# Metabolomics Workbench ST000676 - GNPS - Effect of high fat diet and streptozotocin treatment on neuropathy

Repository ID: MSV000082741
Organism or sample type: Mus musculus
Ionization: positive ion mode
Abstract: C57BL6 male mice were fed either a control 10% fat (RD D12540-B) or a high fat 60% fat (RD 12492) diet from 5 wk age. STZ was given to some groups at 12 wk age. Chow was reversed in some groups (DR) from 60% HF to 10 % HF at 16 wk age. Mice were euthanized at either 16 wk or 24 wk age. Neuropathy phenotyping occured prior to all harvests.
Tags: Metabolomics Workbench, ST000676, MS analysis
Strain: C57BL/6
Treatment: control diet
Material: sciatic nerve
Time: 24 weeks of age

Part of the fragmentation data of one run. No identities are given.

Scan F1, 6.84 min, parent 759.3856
184.0731; 100.0%
185.0765; 14.5%
605.5414; 6.1%
741.6110; 7.1%

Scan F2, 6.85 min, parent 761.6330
86.0973; 4.6%
124.9995; 10.4%
184.0719; 100.0%
184.8564; 7.8%
184.9643; 4.0%
185.0739; 42.4%
496.3381; 4.5%
497.3416; 5.5%
759.1583; 26.1%

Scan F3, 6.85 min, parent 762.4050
124.9995; 6.5%
184.0725; 100.0%
185.0753; 46.3%
186.0768; 22.5%
760.1575; 9.8%

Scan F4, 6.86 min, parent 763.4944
184.0729; 100.0%
185.0758; 48.1%
186.0773; 34.8%
187.0804; 4.8%
761.1599; 7.2%

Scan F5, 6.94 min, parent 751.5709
203.1785; 5.3%
361.2736; 94.3%
362.2766; 100.0%
364.2603; 5.5%
387.2888; 11.0%
388.2927; 13.3%
390.2759; 69.7%
391.2800; 61.1%
484.2823; 7.3%
485.2859; 11.2%
609.5198; 6.3%
610.5269; 83.3%
733.5345; 7.4%

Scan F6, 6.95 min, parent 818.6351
184.0728; 12.8%
633.5811; 45.9%
677.5494; 18.7%
760.5842; 100.0%

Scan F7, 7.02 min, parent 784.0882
124.9994; 4.4%
184.0725; 100.0%
578.5103; 9.0%
600.4982; 15.4%
604.5649; 6.9%
724.4943; 12.7%
765.6130; 11.6%
766.6284; 9.3%
781.0937; 5.2%

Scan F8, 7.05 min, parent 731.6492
184.0732; 32.4%
284.2943; 6.7%
285.2982; 4.5%
550.5547; 14.9%
551.5590; 59.8%
568.5665; 22.4%
569.5692; 100.0%

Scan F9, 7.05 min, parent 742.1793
264.2672; 22.5%
278.2850; 6.5%
544.5503; 19.1%
551.5764; 5.1%
551.5961; 4.2%
562.5536; 41.2%
580.5691; 8.9%
601.4963; 5.6%
601.5256; 6.1%
627.5188; 8.2%
627.5533; 6.6%
724.6049; 100.0%

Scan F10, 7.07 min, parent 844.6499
659.5956; 100.0%
786.6001; 27.2%

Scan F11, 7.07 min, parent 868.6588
184.0733; 8.9%
683.5931; 47.1%
810.5992; 100.0%

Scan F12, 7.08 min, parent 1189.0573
289.1509; 5.6%
937.1125; 6.7%
993.6490; 5.1%
1050.1881; 6.8%
1087.3350; 7.5%
1120.3583; 31.4%
1120.6929; 11.8%
1123.7203; 5.7%
1139.3628; 4.7%
1173.2576; 9.1%
1177.7109; 6.5%
1183.3829; 100.0%
1183.7119; 39.4%
1184.0533; 7.0%
1189.0612; 12.3%

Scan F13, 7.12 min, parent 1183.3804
289.1501; 6.4%
588.3093; 3.5%
614.3291; 4.7%
831.0313; 3.7%
887.5736; 4.4%
937.1063; 9.4%
993.6448; 8.7%
1014.5645; 4.0%
1050.1904; 9.1%
1087.3345; 9.0%
1120.3529; 40.8%
1120.6912; 13.1%
1123.7235; 7.0%
1139.3718; 6.0%
1173.2595; 11.2%
1177.7081; 9.9%
1178.0447; 4.0%
1183.3816; 100.0%

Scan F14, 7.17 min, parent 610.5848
59.0630; 15.1%
252.2692; 4.0%
264.2670; 20.0%
282.2784; 2.9%
311.2588; 2.5%
312.2609; 3.6%
313.2647; 2.6%
338.2791; 4.2%
339.2795; 3.1%
534.5198; 3.8%
562.5535; 5.4%
574.5488; 19.1%
575.4941; 13.8%
592.5664; 60.1%
593.5108; 3.3%
610.5859; 100.0%

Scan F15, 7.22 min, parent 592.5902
252.2679; 20.0%
264.2682; 100.0%
282.2778; 14.2%
328.3184; 4.4%
562.5546; 20.9%
574.5533; 74.4%

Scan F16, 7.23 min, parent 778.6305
385.2737; 20.3%
386.2774; 36.9%
387.2807; 25.9%
389.3049; 100.0%
390.2772; 48.6%
392.2918; 14.0%
393.2952; 18.5%
394.2982; 9.8%
512.3120; 8.2%
637.5518; 54.7%
720.5873; 4.5%
760.5585; 7.4%

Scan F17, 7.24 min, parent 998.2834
207.0312; 0.6%
223.0630; 1.3%
267.0007; 1.3%
281.0512; 3.5%
297.0776; 1.5%
341.0206; 3.9%
355.0710; 10.9%
371.1019; 14.3%
415.0424; 1.1%
429.0898; 11.5%
445.1189; 9.9%
503.1080; 6.1%
519.1448; 1.5%
577.1170; 0.7%
947.1982; 1.2%
963.2498; 8.5%
963.3007; 0.6%
998.2841; 100.0%

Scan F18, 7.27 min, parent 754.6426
252.2670; 8.0%
264.2680; 50.2%
328.3198; 4.9%
562.5541; 15.4%
574.5543; 100.0%
576.5682; 18.2%
592.5655; 36.7%
613.5522; 50.6%

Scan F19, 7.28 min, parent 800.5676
184.0725; 30.4%
264.2664; 6.0%
265.2686; 5.8%
339.2889; 57.9%
590.5811; 4.1%
601.5742; 7.6%
602.5754; 18.8%
603.5328; 66.7%
618.5807; 4.4%
619.5849; 8.8%
620.5886; 27.1%
621.5439; 23.3%
638.6037; 8.7%
740.4861; 8.8%
757.5044; 8.7%
782.6389; 100.0%

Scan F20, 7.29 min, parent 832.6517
184.0737; 14.3%
264.2691; 14.5%
634.5933; 8.8%
647.5959; 35.4%
652.6013; 34.2%
670.6107; 4.9%
774.5972; 100.0%
814.6553; 84.8%
832.6562; 90.0%

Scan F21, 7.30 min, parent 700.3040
311.2593; 100.0%
313.2723; 43.0%
339.2868; 93.3%
388.2743; 23.9%
390.2777; 84.0%
392.2993; 12.0%
559.4960; 47.9%
559.5178; 28.7%
682.5432; 15.9%

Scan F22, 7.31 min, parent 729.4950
265.2532; 6.1%
266.2565; 4.8%
292.3005; 7.7%
293.3039; 6.8%
305.2843; 7.1%
306.2878; 7.0%
339.2889; 95.2%
340.2926; 84.9%
390.2756; 93.4%
391.2798; 92.1%
462.2978; 17.3%
463.3020; 21.0%
464.3140; 4.9%
465.3164; 6.1%
587.5397; 15.3%
588.5415; 100.0%
711.5510; 20.4%
727.2374; 7.0%

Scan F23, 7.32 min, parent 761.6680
184.0734; 100.0%
185.0764; 33.7%
186.0778; 10.8%
743.6324; 5.3%
759.1947; 5.2%

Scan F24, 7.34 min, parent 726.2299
339.2676; 17.0%
339.2888; 100.0%
363.2848; 11.7%
388.2650; 30.3%
390.2797; 42.6%
462.2860; 13.2%
585.5478; 14.9%

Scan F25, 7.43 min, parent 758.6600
184.0725; 11.6%
264.2684; 11.8%
265.2715; 13.2%
266.2748; 4.0%
560.5658; 9.9%
576.5696; 4.8%
577.5695; 12.3%
578.5774; 33.2%
596.5926; 7.4%
740.6292; 100.0%

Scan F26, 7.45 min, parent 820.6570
184.0727; 29.5%
633.5769; 4.2%
634.5800; 4.6%
635.5873; 30.8%
640.6041; 9.1%
679.5627; 30.1%
762.5953; 100.0%
802.6609; 20.6%

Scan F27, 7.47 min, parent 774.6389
184.0730; 32.4%
594.5816; 61.7%
612.5919; 100.0%
633.5690; 6.7%

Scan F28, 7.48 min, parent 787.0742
184.0732; 100.0%
185.0762; 9.1%
264.2682; 13.9%
588.5726; 27.2%
589.5742; 5.0%
606.5827; 32.3%
607.5837; 6.8%
768.6351; 79.2%
769.6414; 21.7%
787.0686; 6.5%

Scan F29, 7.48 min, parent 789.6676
86.0976; 4.1%
124.9999; 9.3%
184.0730; 100.0%
184.8567; 4.8%
184.9621; 6.1%
185.0753; 38.6%
524.3708; 4.3%
525.3738; 6.0%
787.1031; 26.0%

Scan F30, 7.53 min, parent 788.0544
124.9998; 5.3%
184.0726; 100.0%
524.3696; 4.4%
769.6400; 9.4%
786.1000; 15.5%

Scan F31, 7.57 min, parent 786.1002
184.0735; 100.0%
605.6032; 18.0%
623.6098; 26.5%
767.6477; 13.7%
768.6362; 11.1%

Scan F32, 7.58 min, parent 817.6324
184.0725; 7.8%
620.5941; 33.5%
632.5668; 3.5%
638.6063; 66.1%
800.6578; 66.4%
817.6431; 100.0%

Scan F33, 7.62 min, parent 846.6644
184.0733; 9.4%
661.6111; 100.0%
788.6154; 93.4%

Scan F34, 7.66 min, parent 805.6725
143.1552; 1.6%
184.0728; 15.3%
185.0760; 1.1%
341.3009; 1.1%
392.2942; 4.9%
393.2957; 3.6%
413.3028; 9.0%
414.3114; 8.9%
536.3128; 1.5%
606.5551; 1.5%
608.5601; 1.2%
626.5698; 1.4%
626.6096; 3.1%
643.6345; 2.7%
664.5680; 7.6%
747.6071; 9.1%
788.6537; 1.5%
805.6702; 100.0%

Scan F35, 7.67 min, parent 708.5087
184.0802; 2.5%
439.1850; 1.9%
495.2678; 8.6%
551.3290; 13.5%
607.3925; 20.7%
663.4531; 45.0%
667.2542; 2.2%
708.5156; 100.0%

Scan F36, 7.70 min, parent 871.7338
184.0735; 10.1%
686.6118; 22.3%
788.6134; 4.6%
813.6818; 100.0%
871.7311; 31.5%

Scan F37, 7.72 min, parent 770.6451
184.0730; 33.2%
264.2687; 15.2%
572.5758; 10.8%
590.5859; 38.7%
608.5988; 6.6%
752.6398; 100.0%

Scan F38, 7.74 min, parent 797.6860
262.2538; 4.3%
264.2681; 6.1%
599.5942; 9.4%
616.6016; 5.2%
617.6022; 34.9%
635.6190; 4.5%
656.5690; 4.7%
779.6555; 100.0%

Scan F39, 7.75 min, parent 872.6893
184.0732; 5.0%
687.6282; 100.0%
814.6338; 39.1%

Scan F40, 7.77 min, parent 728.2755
339.2898; 100.0%
390.2767; 59.7%
462.2970; 6.5%
587.5412; 28.8%

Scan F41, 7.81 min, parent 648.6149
264.2687; 32.4%
265.2695; 6.7%
282.2812; 5.2%
287.2348; 5.2%
327.2938; 17.3%
361.2748; 4.7%
612.6024; 8.3%
613.5090; 4.4%
618.5913; 6.1%
618.6226; 4.7%
630.6119; 100.0%
631.5126; 4.5%
631.5394; 5.4%
648.6211; 93.7%

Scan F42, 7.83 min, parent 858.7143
184.0748; 13.3%
673.5721; 9.5%
673.6188; 100.0%
858.7233; 72.4%

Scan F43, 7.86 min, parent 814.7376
125.0000; 8.2%
184.0727; 100.0%
184.9613; 5.5%
185.0752; 38.3%
652.6224; 5.0%
796.6757; 32.9%
812.0891; 15.7%

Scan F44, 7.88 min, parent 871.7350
184.0727; 14.0%
813.6827; 100.0%
871.7361; 23.7%

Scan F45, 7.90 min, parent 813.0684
184.0723; 40.1%
264.2678; 15.4%
265.2712; 15.0%
266.2744; 5.4%
613.6093; 4.5%
614.6127; 14.4%
630.6155; 6.7%
631.6187; 14.9%
632.6227; 45.8%
650.6337; 6.6%
794.6741; 100.0%
795.6740; 9.4%

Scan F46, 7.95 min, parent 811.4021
264.2678; 16.7%
265.2715; 9.7%
612.6065; 6.9%
613.6101; 19.8%
630.6171; 21.7%
631.6200; 49.2%
649.6310; 10.4%
792.6699; 18.5%
793.6716; 100.0%

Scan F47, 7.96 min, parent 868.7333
59.0628; 3.1%
264.2677; 2.8%
612.6017; 3.7%
630.6154; 13.6%
648.6249; 2.2%
792.6701; 30.6%
810.6782; 10.0%
865.9579; 1.4%
868.7300; 100.0%

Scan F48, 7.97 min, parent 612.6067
264.2678; 4.4%
313.2739; 59.0%
339.2893; 57.6%
577.5179; 100.0%
595.5295; 11.3%

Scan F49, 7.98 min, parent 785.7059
264.2677; 14.3%
265.2713; 10.0%
587.5934; 11.7%
604.6012; 6.9%
605.6030; 38.7%
623.6107; 6.7%
767.6559; 100.0%

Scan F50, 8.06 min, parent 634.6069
250.2566; 1.1%
252.2689; 4.4%
264.2670; 21.0%
282.2772; 2.3%
370.3637; 1.4%
604.5807; 2.0%
604.6121; 4.9%
616.6000; 20.1%
634.6009; 100.0%

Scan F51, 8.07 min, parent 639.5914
339.2896; 55.8%
340.2920; 64.7%
604.5364; 100.0%
622.5477; 13.2%

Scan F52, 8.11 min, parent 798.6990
264.2683; 20.0%
600.6064; 14.3%
618.6165; 46.0%
636.6273; 7.1%
780.6686; 100.0%

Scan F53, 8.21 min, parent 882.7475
59.0636; 1.2%
184.0717; 0.6%
626.6234; 0.8%
644.6354; 4.9%
662.6403; 0.8%
697.5045; 0.6%
806.6855; 12.8%
823.5292; 0.6%
824.6500; 1.4%
824.6955; 3.5%
852.6290; 1.7%
864.6791; 0.7%
882.7461; 100.0%

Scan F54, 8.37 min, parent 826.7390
184.0728; 27.2%
264.2670; 4.7%
614.6223; 6.1%
628.6198; 5.8%
643.6213; 10.0%
646.6489; 68.1%
664.6580; 100.0%
685.6109; 59.2%
767.6031; 21.3%
767.6401; 4.3%
794.6867; 21.5%
808.6851; 38.1%

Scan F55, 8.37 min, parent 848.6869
184.0717; 6.8%
651.6478; 32.4%
661.6179; 5.7%
662.6008; 8.2%
663.6161; 64.6%
668.6601; 12.3%
669.6567; 84.1%
789.6026; 4.1%
790.6124; 10.5%
790.6565; 12.9%
830.7141; 5.5%
831.7081; 100.0%

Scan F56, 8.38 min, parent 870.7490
59.0631; 4.6%
184.0726; 3.8%
264.2678; 4.2%
614.6201; 5.0%
632.6321; 20.0%
650.6409; 3.8%
794.6840; 44.5%
812.6954; 14.6%
867.9637; 2.2%
870.7427; 100.0%

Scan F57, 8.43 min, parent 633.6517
252.2678; 7.7%
253.2709; 6.8%
264.2682; 100.0%
265.2709; 76.5%
282.2780; 14.1%
283.2814; 8.8%
603.6275; 10.4%
615.6223; 54.0%

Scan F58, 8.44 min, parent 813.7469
184.0734; 7.7%
264.2684; 13.3%
265.2721; 10.0%
614.6227; 4.0%
615.6252; 19.0%
632.6328; 13.2%
633.6352; 49.7%
651.6467; 10.7%
795.6863; 100.0%

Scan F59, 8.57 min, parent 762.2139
184.0727; 31.9%
185.0749; 7.2%
281.0491; 4.5%
282.0509; 3.8%
283.0457; 6.1%
308.2935; 3.2%
341.0177; 2.6%
342.0297; 3.1%
345.0201; 3.3%
356.0606; 3.2%
419.0410; 2.5%
433.0926; 4.3%
506.0900; 3.8%
507.0977; 3.8%
577.5145; 3.6%
745.5338; 3.1%
759.1432; 3.9%
762.2165; 100.0%

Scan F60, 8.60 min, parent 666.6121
264.2679; 4.4%
265.2703; 4.7%
337.2786; 7.3%
339.2910; 7.3%
341.3052; 20.6%
365.3020; 15.6%
367.3218; 6.8%
369.3358; 8.6%
631.5636; 100.0%
648.6515; 47.5%
649.5772; 7.1%
666.6091; 79.0%
